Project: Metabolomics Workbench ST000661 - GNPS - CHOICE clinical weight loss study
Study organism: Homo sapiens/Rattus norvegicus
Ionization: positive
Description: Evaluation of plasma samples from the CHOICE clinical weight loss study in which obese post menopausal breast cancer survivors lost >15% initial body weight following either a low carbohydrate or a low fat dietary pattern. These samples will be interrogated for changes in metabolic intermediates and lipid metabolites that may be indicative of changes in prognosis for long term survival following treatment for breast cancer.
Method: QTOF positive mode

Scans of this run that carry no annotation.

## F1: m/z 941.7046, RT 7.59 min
**main peaks, over 20%** 941.7057
**other peaks, up to 20%** 313.2736, 335.2181, 461.3599, 467.3697, 489.3566, 573.4860, 575.4965, 611.4623, 629.4692, 656.5001, 671.4846, 683.4871, 684.4901, 685.4807, 701.4941, 713.4929, 740.5894, 753.5646, 755.5754, 765.5267, 771.5762, 783.5749, 801.5779, 823.6056, 835.6036, 851.7094, 853.6157, 905.6826, 906.6866, 923.6933, 924.6998, 938.7063

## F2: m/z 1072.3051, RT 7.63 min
**main peaks, over 20%** 355.0707, 371.1023, 429.0898, 445.1199, 1072.3059
**other peaks, up to 20%** 184.0743, 221.0859, 223.0653, 266.9999, 281.0517, 297.0827, 341.0187, 415.0374, 503.1071, 519.1400, 577.1287, 799.1835, 1021.2327, 1037.2689, 1068.8961

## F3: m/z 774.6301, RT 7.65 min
**main peaks, over 20%** 477.3576, 774.6308
**other peaks, up to 20%** 184.0736, 453.3163, 479.3774, 503.3731, 529.3865, 573.4818, 577.5160, 599.5023, 756.5938, 757.5999, 772.1499, 772.1932

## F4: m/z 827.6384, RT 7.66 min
**main peaks, over 20%** 827.6440
**other peaks, up to 20%** 208.1337, 277.2172, 317.2496, 329.2492, 339.2885, 435.3267, 453.3385, 471.3496, 481.3893, 493.3838, 509.3710, 527.3738, 533.4197, 543.3774, 545.3818, 546.4213, 547.4106, 578.5261, 615.5025, 626.5834, 641.5153, 647.6163, 655.5314, 671.5210, 703.5150, 713.5408, 750.5718, 781.6193, 781.6386, 783.6318, 784.6116, 791.6171, 809.6315, 810.6628, 825.0288

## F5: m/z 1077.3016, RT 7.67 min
**main peaks, over 20%** 1077.3021
**other peaks, up to 20%** 229.1411, 241.1936, 261.2254, 277.2141, 281.0536, 282.0535, 283.0485, 339.2976, 343.0244, 344.0187, 355.0727, 356.0708, 357.0673, 358.0633, 371.1018, 372.1000, 373.1006, 374.0947, 429.0883, 431.0875, 432.0907, 445.1131, 446.1201, 448.1243, 449.1178, 489.3485, 493.3850, 599.5038, 601.5176, 611.4882, 615.4916, 877.7020, 877.7308, 893.7171, 1042.2667

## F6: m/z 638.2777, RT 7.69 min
**main peaks, over 20%** 337.2747, 338.2776, 339.2888, 340.2928, 602.5217, 603.5252, 620.5338
**other peaks, up to 20%** 263.2379, 264.2413, 341.2956, 621.5356

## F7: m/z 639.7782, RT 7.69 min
**main peaks, over 20%** 338.2775, 339.2829, 340.2902, 341.2963, 604.5279, 622.5379
**other peaks, up to 20%** 337.2740, 342.2994, 602.5194, 603.5256, 621.5980

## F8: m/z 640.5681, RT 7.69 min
**main peaks, over 20%** 339.2838, 340.2907, 341.2943, 342.2979, 605.5309, 623.5432, 640.5652
**other peaks, up to 20%** 337.2769, 338.2787, 342.2693, 343.3026, 535.4608, 563.5015, 603.5285, 604.5239, 622.6075

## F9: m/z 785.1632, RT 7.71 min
**main peaks, over 20%** 184.0730, 264.2693, 265.2711, 339.2940, 511.3627, 577.5217, 592.5733, 604.5908, 606.6037, 643.5942, 766.6226
**other peaks, up to 20%** 253.2689, 265.2917, 266.2797, 294.3151, 392.2872, 392.3062, 425.2902, 463.3562, 503.3701, 575.4923, 576.5080, 602.5952, 603.5270, 603.5822, 603.5984, 604.6116, 621.5902, 621.6094, 622.6018, 641.5910, 642.5875, 725.5207, 731.5898, 749.5917, 766.5952

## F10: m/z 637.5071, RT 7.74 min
**main peaks, over 20%** 337.2743, 338.2778, 339.2902, 340.2935, 602.5214
**other peaks, up to 20%** 601.5177, 620.5320

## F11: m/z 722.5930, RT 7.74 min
**main peaks, over 20%** 425.3256, 449.3255, 575.5013, 722.5893
**other peaks, up to 20%** 263.2401, 423.3093, 435.3117, 451.3402, 463.3464, 477.3583, 519.4399, 523.4664, 533.4589, 549.4909, 573.4909, 577.5225, 581.5361, 589.5223, 601.5123, 602.5213, 603.5266, 705.5671

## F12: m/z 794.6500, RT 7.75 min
**main peaks, over 20%** 794.6409
**other peaks, up to 20%** 184.0731, 261.2205, 264.2683, 277.2161, 293.2124, 339.2922, 389.3057, 406.3080, 417.3383, 465.3941, 467.4117, 477.3568, 487.3798, 495.3660, 497.3794, 503.3715, 505.3896, 521.3844, 551.5042, 573.4884, 577.5173, 587.4693, 589.4814, 599.5026, 601.5172, 603.5319, 605.4785, 605.5432, 615.4973, 653.5561, 741.6091, 743.6187, 759.6133, 776.6398, 777.6230
